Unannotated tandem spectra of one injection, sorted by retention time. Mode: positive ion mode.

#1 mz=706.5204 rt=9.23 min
>30%: 87.0449 / 108.0862 / 115.0756 / 117.0913 / 157.1228 / 175.1337 / 365.1376 | 5-30%: 99.0818 / 137.1075 / 184.0741 / 233.1745 / 366.1376 / 702.9591 / 703.4625

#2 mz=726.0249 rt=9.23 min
>30%: 117.0920 / 157.1058 / 175.1339 / 186.1245 / 233.1752 / 331.2110 / 389.2524 / 447.2946 / 505.3369 / 563.3805 / 621.4183 / 679.4609 / 723.3967 / 724.4723

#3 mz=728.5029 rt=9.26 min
>30%: 728.5021 | <5%: 117.0915 / 175.1338 / 186.1243 / 337.1054 / 389.2526 / 447.2945 / 505.3376 / 563.3806 / 621.4190 / 679.4603 / 725.4988 / 725.8389 / 726.1711

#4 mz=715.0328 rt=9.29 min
>30%: 115.0760 / 117.0916 / 157.1236 / 175.1322 / 233.1758 / 387.2359 / 389.2517 / 445.2794 / 447.2939 / 505.3398 / 563.3766 / 621.4184 / 679.4645 / 713.4761

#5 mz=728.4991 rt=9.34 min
>30%: 725.5026 / 725.8358 / 726.1718 / 728.5003 | 5-30%: 115.0763 / 184.0748 / 337.1069 / 726.5039 / 726.8382 | <5%: 505.3339 / 563.3754 / 621.4221 / 725.4123 / 726.9854

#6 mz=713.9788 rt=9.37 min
>30%: 713.9807 | 5-30%: 87.0453 / 108.0867 / 117.0915 / 175.1316 / 505.3355 / 563.3811 | <5%: 115.0761 / 137.1069 / 233.1742 / 337.1017 / 447.2962 / 621.4189 / 679.4626

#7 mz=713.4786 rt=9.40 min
>30%: 713.4780 | 5-30%: 87.0438 / 117.0918 / 505.3344 | <5%: 108.0863 / 115.0763 / 175.1326 / 233.1758 / 389.2527 / 447.2919 / 563.3783 / 621.4197 / 679.4645 / 690.9885

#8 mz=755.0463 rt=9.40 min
>30%: 117.0913 / 157.1046 / 157.1226 / 175.1338 / 184.0740 / 186.1252 / 233.1747 / 389.2526 / 447.2966 / 505.3350 / 563.3768 / 621.4209 / 679.4634 / 737.5101

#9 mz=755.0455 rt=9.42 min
>30%: 117.0912 / 157.1042 / 175.1333 / 184.0739 / 186.1240 / 233.1751 / 389.2519 / 447.2957 / 505.3360 / 563.3760 / 564.3813 / 621.4193 / 679.4617 / 737.5053

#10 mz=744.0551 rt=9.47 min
>30%: 99.0802 / 115.0761 / 117.0914 / 157.1221 / 175.1337 / 233.1752 / 331.2104 / 389.2498 / 447.2938 / 505.3361 / 563.3770 / 621.4217 / 679.4625 / 737.5045

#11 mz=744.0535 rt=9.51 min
>30%: 115.0761 / 117.0907 / 505.3376 / 742.4999 | 5-30%: 157.1216 / 175.1341 / 184.0728 / 387.2345 / 389.2535 / 445.2804 / 447.2952 / 563.3789 / 603.5358 / 621.4196

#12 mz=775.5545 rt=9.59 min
>30%: 117.0917 / 175.1333 / 233.1749 / 389.2512 / 447.2949 / 505.3375 / 563.3771 / 621.4207 / 679.4641 | 5-30%: 115.0751 / 157.1034 / 186.1246 / 313.1999 / 331.2097

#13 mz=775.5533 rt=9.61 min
>30%: 117.0918 / 157.1045 / 157.1226 / 175.1331 / 186.1245 / 233.1754 / 331.2111 / 389.2526 / 447.2938 / 505.3356 / 563.3770 / 621.4209 / 679.4638 / 737.5065

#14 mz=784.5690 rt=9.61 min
>30%: 117.0911 / 157.1039 / 157.1221 / 175.1333 / 184.0735 / 186.1243 / 233.1746 / 389.2515 / 447.2941 / 505.3373 / 563.3776 / 621.4186 / 679.4614 / 737.5063

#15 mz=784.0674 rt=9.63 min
>30%: 117.0910 / 157.1061 / 157.1227 / 175.1332 / 184.0737 / 186.1242 / 233.1755 / 389.2528 / 447.2956 / 505.3361 / 563.3784 / 621.4202 / 679.4606 / 737.5065

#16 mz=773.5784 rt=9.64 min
>30%: 115.0754 / 117.0915 / 157.1051 / 157.1217 / 175.1339 / 186.1246 / 233.1752 / 389.2523 / 447.2937 / 505.3371 / 563.3782 / 621.4210 / 679.4623 / 737.5042

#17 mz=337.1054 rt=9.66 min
>30%: 337.1049 | 5-30%: 335.1856

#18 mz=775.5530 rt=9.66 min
>30%: 115.0757 / 117.0917 / 157.1216 / 175.1336 / 186.1248 / 233.1754 / 331.2096 / 389.2517 / 447.2947 / 505.3365 / 563.3774 / 621.4195 / 679.4608 / 737.5058

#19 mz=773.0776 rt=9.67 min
>30%: 99.0807 / 115.0762 / 117.0913 / 157.1207 / 175.1334 / 233.1754 / 389.2527 / 447.2932 / 505.3365 / 563.3789 / 621.4214 / 679.4637 / 737.5049 / 771.5201

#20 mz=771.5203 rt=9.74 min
>30%: 771.5196 | 5-30%: 87.0447 | <5%: 81.0326 / 115.0752 / 117.0916 / 175.1327 / 184.0739 / 233.1716 / 389.2523 / 447.2935 / 505.3358 / 621.4220 / 679.4650 / 737.5026

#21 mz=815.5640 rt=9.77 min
>30%: 815.5647 | 5-30%: 447.2920 / 505.3340 / 563.3796 | <5%: 117.0913 / 157.1045 / 175.1324 / 186.1228 / 313.1992 / 389.2511 / 621.4207 / 679.4619 / 737.5070 / 795.5466

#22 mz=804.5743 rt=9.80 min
>30%: 99.0816 / 117.0915 / 157.1224 / 175.1330 / 233.1747 / 389.2505 / 447.2925 / 505.3353 / 563.3799 / 621.4197 / 622.4219 / 679.4618 / 737.5037 / 802.8901

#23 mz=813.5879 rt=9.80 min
>30%: 117.0912 / 157.1035 / 175.1328 / 186.1251 / 233.1748 / 389.2502 / 447.2925 / 505.3357 / 506.3382 / 563.3781 / 621.4186 / 679.4625 / 737.5048 / 795.5428

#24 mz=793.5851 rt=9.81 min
>30%: 108.0864 / 115.0758 / 117.0911 / 137.1077 / 157.1221 / 175.1335 / 233.1751 | 5-30%: 87.0441 / 99.0802 / 166.1275 / 195.1504 / 215.1623 / 291.2149 / 367.2707

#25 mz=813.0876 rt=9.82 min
>30%: 117.0910 / 157.1048 / 157.1219 / 175.1333 / 186.1250 / 233.1751 / 389.2522 / 447.2933 / 505.3356 / 563.3773 / 621.4219 / 679.4609 / 737.5057 / 795.5451

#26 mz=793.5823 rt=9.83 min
>30%: 87.0447 / 99.0816 / 108.0864 / 115.0760 / 117.0911 / 137.1071 / 157.1228 / 175.1329 / 233.1750 | 5-30%: 166.1285 / 291.2110 / 309.2305 / 367.2753 / 425.3130

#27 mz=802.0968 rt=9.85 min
>30%: 115.0757 / 117.0910 / 157.1221 / 175.1328 / 186.1244 / 233.1752 / 389.2511 / 447.2940 / 505.3360 / 563.3785 / 621.4180 / 679.4622 / 737.5035 / 800.5431

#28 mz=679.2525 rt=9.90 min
>30%: 337.1055 / 365.1365 | 5-30%: 338.1087 / 366.1399 | <5%: 367.1428

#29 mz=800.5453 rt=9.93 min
>30%: 800.5413 | 5-30%: 115.0762 / 117.0916 / 157.1228 / 175.1328 / 233.1748 / 389.2534 / 447.2937 / 505.3355 / 563.3773 / 621.4194 / 679.4625 / 737.5060 / 795.5462

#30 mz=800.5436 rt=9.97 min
>30%: 800.5413 | 5-30%: 87.0433 / 117.0917 / 157.1033 / 157.1227 / 175.1333 / 186.1248 / 417.2447 / 447.2927 / 505.3359 / 679.4661 / 744.8514 | <5%: 115.0741 / 621.4222

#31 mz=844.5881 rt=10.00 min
>30%: 844.5867 | 5-30%: 389.2531 / 447.2930 / 505.3368 / 563.3788 / 621.4208 | <5%: 117.0915 / 175.1328 / 186.1257 / 215.1461 / 233.1734 / 679.4623 / 737.5021 / 795.5465

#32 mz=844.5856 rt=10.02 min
>30%: 844.5857 | 5-30%: 447.2910 / 505.3368 / 563.3779 | <5%: 117.0911 / 157.1051 / 175.1335 / 186.1240 / 215.1438 / 389.2523 / 621.4206 / 679.4617 / 737.5046 / 795.5530

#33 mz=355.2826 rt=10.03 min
>30%: 355.2833 | 5-30%: 115.9645 / 353.1578 / 353.2695

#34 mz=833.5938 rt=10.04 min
>30%: 115.0761 / 117.0913 / 157.1037 / 157.1222 / 175.1337 / 186.1239 / 233.1759 / 389.2515 / 447.2950 / 505.3331 / 563.3771 / 621.4202 / 679.4608 / 795.5482

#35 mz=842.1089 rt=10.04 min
>30%: 117.0915 / 157.1040 / 157.1220 / 175.1337 / 186.1249 / 389.2511 / 447.2903 / 505.3360 / 563.3801 / 621.4205 / 679.4616 / 737.5082 / 738.5126 / 795.5425

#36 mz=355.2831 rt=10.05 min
>30%: 355.2815 | <5%: 353.2666

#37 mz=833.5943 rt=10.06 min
>30%: 115.0765 / 117.0915 / 157.1226 / 175.1330 / 186.1241 / 233.1745 / 389.2514 / 447.2928 / 505.3379 / 563.3780 / 621.4206 / 679.4613 / 737.5057 / 830.0623

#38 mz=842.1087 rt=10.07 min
>30%: 99.0804 / 115.0753 / 117.0910 / 157.1217 / 175.1338 / 186.1245 / 233.1751 / 389.2528 / 447.2935 / 505.3351 / 563.3786 / 621.4218 / 679.4589 / 737.5037

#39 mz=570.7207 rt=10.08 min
>30%: 570.7193 | 5-30%: 174.0728 / 203.0941 / 247.0476 / 249.0590 / 307.1058 / 389.2523 / 423.1911 / 505.3333 / 563.3802 | <5%: 175.0707 / 337.1056 / 447.2952 / 539.2755

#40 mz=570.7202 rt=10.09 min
>30%: 570.7203 | 5-30%: 117.0906 / 174.0726 / 203.0933 / 232.1137 / 247.0464 / 249.0591 / 261.1330 / 307.1077 / 447.2971 / 505.3370 / 563.3817 | <5%: 175.0698 / 209.0321

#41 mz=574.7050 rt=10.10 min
>30%: 174.0724 / 571.3905 / 571.7230 | 5-30%: 209.0323 / 232.1136 / 247.0481 / 249.0602 / 307.1052 / 337.1024 / 365.1480 / 481.2338 / 505.3379 / 563.3698 / 571.0492

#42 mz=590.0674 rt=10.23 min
>30%: 590.0679 | 5-30%: 174.0723 / 232.1146 / 447.2963 | <5%: 203.0932 / 249.0634 / 261.1366 / 307.1062 / 313.1977 / 365.1472 / 389.2504 / 409.2639 / 505.3337 / 563.3771

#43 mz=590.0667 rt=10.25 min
>30%: 590.0674 | 5-30%: 174.0724 / 232.1136 / 389.2503 / 447.2923 / 563.3777 | <5%: 117.0924 / 203.0928 / 209.0304 / 249.0633 / 251.0589 / 261.1342 / 307.1021 / 505.3324

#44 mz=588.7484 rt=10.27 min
>30%: 117.0926 / 174.0710 / 175.0708 / 203.0929 / 232.1144 / 249.0621 / 261.1361 / 313.1978 / 389.2549 / 447.2929 / 467.3116 / 496.3361 / 505.3378 / 563.3745

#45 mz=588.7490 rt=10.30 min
>30%: 99.0813 / 117.0911 / 155.0790 / 174.0718 / 175.0714 / 175.1327 / 203.0921 / 232.1133 / 249.0619 / 389.2537 / 438.2895 / 447.2921 / 505.3375 / 563.3764

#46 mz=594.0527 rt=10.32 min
>30%: 590.7372 / 591.0730 | 5-30%: 174.0705 / 203.0956 / 232.1146 / 247.0474 / 249.0637 / 307.1051 / 365.1482 / 447.2950 / 539.2766 / 563.3796 / 590.4022 / 591.4055

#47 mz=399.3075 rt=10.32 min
>30%: 399.3094 | 5-30%: 396.4243 / 397.4226 | <5%: 115.9650

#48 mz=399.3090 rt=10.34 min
>30%: 399.3092 | 5-30%: 396.4222 / 397.4234 | <5%: 117.9605 / 163.0741 / 200.2044

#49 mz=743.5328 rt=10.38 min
>30%: 117.0912 / 175.1330 / 186.1250 / 380.2485 / 389.2464 / 438.2939 / 447.2951 / 467.3083 / 496.3323 / 505.3379 / 525.3535 / 621.4200 / 679.4570 / 737.5026

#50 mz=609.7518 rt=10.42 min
>30%: 609.7488 | 5-30%: 389.2516 / 447.2952 / 505.3309 | <5%: 117.0916 / 174.0710 / 203.0947 / 232.1124 / 307.1036 / 331.2115 / 409.2704 / 438.2914 / 467.3097 / 563.3788

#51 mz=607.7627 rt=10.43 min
>30%: 115.0761 / 117.0918 / 174.0733 / 203.0950 / 204.0916 / 232.1151 / 380.2468 / 389.2499 / 409.2720 / 438.2887 / 447.2954 / 496.3314 / 505.3393 / 563.3767

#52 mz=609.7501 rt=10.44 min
>30%: 609.7498 | 5-30%: 438.2900 / 447.2914 / 505.3376 / 563.3773 | <5%: 117.0916 / 174.0720 / 203.0928 / 232.1163 / 247.0477 / 313.1987 / 389.2498 / 409.2654 / 496.3348

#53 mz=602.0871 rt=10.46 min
>30%: 117.0911 / 175.1323 / 186.1243 / 331.2072 / 351.2239 / 380.2479 / 389.2512 / 409.2710 / 438.2892 / 447.2944 / 467.3087 / 505.3367 / 563.3822 | 5-30%: 233.1757

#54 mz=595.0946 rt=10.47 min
>30%: 87.0449 / 99.0813 / 108.0863 / 115.0751 / 117.0911 / 137.1080 / 157.1225 / 175.1335 / 233.1751 / 371.2420 / 389.2490 / 447.2940 / 505.3371 / 563.3726

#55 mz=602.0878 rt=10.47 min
>30%: 117.0910 / 175.1325 / 313.2008 / 380.2457 / 389.2497 / 409.2688 / 438.2906 / 438.7881 / 447.2936 / 467.3086 / 496.3289 / 505.3329 / 563.3760 | 5-30%: 331.2104

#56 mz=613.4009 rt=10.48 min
>30%: 609.7510 / 610.0843 / 610.4199 | 5-30%: 174.0731 / 203.0933 / 209.0310 / 232.1136 / 247.0478 / 249.0618 / 307.1019 / 365.1441 / 447.2927 / 505.3350 / 610.7556

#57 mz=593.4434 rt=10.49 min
>30%: 87.0447 / 99.0808 / 108.0864 / 115.0757 / 117.0915 / 137.1074 / 157.1225 / 175.1312 / 233.1746 / 447.2958 / 505.3353 / 563.3795 | 5-30%: 166.1259 / 389.2510

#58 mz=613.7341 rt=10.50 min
>30%: 174.0715 / 610.0834 / 610.4189 / 610.7523 | 5-30%: 175.0705 / 203.0933 / 209.0309 / 232.1151 / 247.0459 / 249.0603 / 307.1020 / 365.1441 / 505.3379 / 563.3743

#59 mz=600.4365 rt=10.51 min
>30%: 117.0915 / 175.1334 / 331.2094 / 380.2480 / 389.2513 / 409.2706 / 438.2894 / 438.7920 / 447.2919 / 467.3087 / 505.3360 / 563.3776 | 5-30%: 313.2000 / 371.2416

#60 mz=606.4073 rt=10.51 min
>30%: 117.0922 / 155.0797 / 174.0729 / 203.0941 / 232.1125 / 233.1745 / 380.2450 / 389.2502 / 409.2686 / 438.2904 / 447.2931 / 467.3081 / 505.3338 / 563.3768

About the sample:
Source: Homo sapiens
MS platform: maXis
Preparation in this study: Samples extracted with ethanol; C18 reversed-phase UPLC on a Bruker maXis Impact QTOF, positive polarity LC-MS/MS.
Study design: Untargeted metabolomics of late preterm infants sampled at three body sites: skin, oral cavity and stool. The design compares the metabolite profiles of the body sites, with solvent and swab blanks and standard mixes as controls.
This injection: method: C18 RP-UPLC maXis Impact positive mode; material: oral cavity swab; clinical group: healthy late preterm infant
Tags: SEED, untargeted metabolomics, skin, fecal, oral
